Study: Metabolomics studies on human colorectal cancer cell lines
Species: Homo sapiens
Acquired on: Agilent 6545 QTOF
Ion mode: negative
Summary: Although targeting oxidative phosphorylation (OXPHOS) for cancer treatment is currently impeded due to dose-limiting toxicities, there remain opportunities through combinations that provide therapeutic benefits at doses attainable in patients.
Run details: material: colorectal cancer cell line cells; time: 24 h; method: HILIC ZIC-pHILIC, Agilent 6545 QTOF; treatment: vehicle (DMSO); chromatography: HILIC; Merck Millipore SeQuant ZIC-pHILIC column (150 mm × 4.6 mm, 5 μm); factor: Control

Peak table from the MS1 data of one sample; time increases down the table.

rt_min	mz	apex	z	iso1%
15.69	162.839	2.3e3	-	-
15.69	138.019	2.2e3	-	-
15.69	159.045	2.1e3	-	-
15.70	252.014	6.2e3	-	-
15.70	78.930	5.6e3	-	-
15.70	197.807	5.5e3	-	-
15.70	288.974	4.9e3	-	-
15.70	118.900	4.3e3	-	-
15.70	196.903	3.8e3	-	-
15.70	197.824	2.9e3	-	-
15.70	336.918	2.8e3	-	-
15.70	115.040	2.8e3	-	-
15.70	169.834	2.4e3	-	-
15.70	255.841	2.3e3	-	-
15.71	199.805	3.1e3	-	-
15.71	297.822	2.7e3	-	-
15.71	118.915	2.2e3	-	-
15.71	221.842	2.0e3	-	-
15.73	234.941	4.3e3	-	-
15.73	211.949	4.0e3	-	-
15.73	214.931	2.2e3	-	-
15.74	290.907	3.1e3	-	-
15.74	252.884	2.3e3	-	-
15.74	342.024	2.3e3	-	-
15.75	255.821	5.0e3	-	-
15.75	347.057	2.6e3	-	-
15.75	171.832	2.3e3	-	-
15.76	259.815	2.4e3	-	-
15.77	120.053	5.1e3	-	-
15.77	194.906	3.1e3	-	-
15.77	288.994	2.8e3	-	-
15.77	201.040	2.4e3	-	-
15.78	174.828	6.4e3	-	-
15.79	132.868	4.0e3	-	-
15.79	132.882	2.3e3	-	-
15.79	273.054	2.0e3	-	-
15.80	346.076	7.6e3	-	-
15.80	268.900	5.4e3	-	-
15.80	168.852	5.2e3	-	-
15.80	235.007	3.4e3	-	-
15.80	174.844	3.3e3	-	-
15.80	139.015	2.4e3	-	-
15.82	209.951	7.6e3	-	-
15.82	348.869	6.8e3	-	-
15.82	290.069	5.3e3	-	-
15.82	267.020	2.1e3	-	-
15.82	190.998	2.0e3	-	-
15.83	172.847	6.2e3	-	-
15.83	369.063	4.2e3	-	-
15.83	214.914	4.1e3	-	-
15.83	268.920	3.3e3	-	-
15.83	269.014	2.7e3	-	-
15.83	329.116	2.0e3	-	-
15.83	119.947	2.0e3	-	-
15.84	311.908	2.2e3	-	-
15.85	364.888	6.9e3	1	26
15.85	170.848	6.7e3	-	-
15.85	368.045	3.6e3	-	-
15.85	418.098	3.1e3	-	-
15.86	291.085	8.9e3	-	-
15.86	134.879	2.1e3	-	-
15.87	213.088	3.4e3	-	-
15.87	168.044	2.7e3	-	-
15.87	212.947	2.4e3	-	-
15.87	350.866	2.0e3	-	-
15.88	369.041	8.8e3	-	-
15.89	346.872	8.6e3	-	-
15.89	222.083	4.0e3	-	-
15.89	174.971	3.2e3	-	-
15.91	336.919	2.4e3	-	-
15.92	287.930	4.8e3	-	-
15.92	247.451	2.2e3	-	-
15.94	222.065	7.2e3	-	-
15.94	217.066	6.3e3	-	-
15.94	219.046	3.8e3	1	26
15.94	366.885	3.5e3	-	-
15.94	219.063	3.0e3	-	-
15.94	213.106	2.2e3	-	-
15.95	364.910	3.2e3	-	-
15.96	288.994	2.0e3	-	-
15.97	250.975	2.1e3	-	-
15.99	383.175	2.4e3	-	-
16.00	234.924	8.3e3	-	-
16.00	196.920	2.1e3	-	-
16.02	663.103	4.7e3	1	34
16.02	684.080	3.6e3	-	-
16.02	312.902	2.0e3	-	-
16.03	233.942	5.4e3	-	-
16.03	562.033	3.7e3	-	-
16.03	444.994	2.9e3	-	-
16.05	724.073	2.4e3	-	-
16.06	181.071	4.7e3	-	-
16.08	186.088	2.5e3	-	-
16.10	294.900	3.1e3	-	-
16.11	170.045	4.0e3	-	-
16.11	181.088	2.6e3	-	-
16.12	181.028	5.1e3	-	-
16.12	131.035	2.8e3	-	-
16.12	331.000	2.6e3	-	-
16.13	310.901	7.8e3	1	24
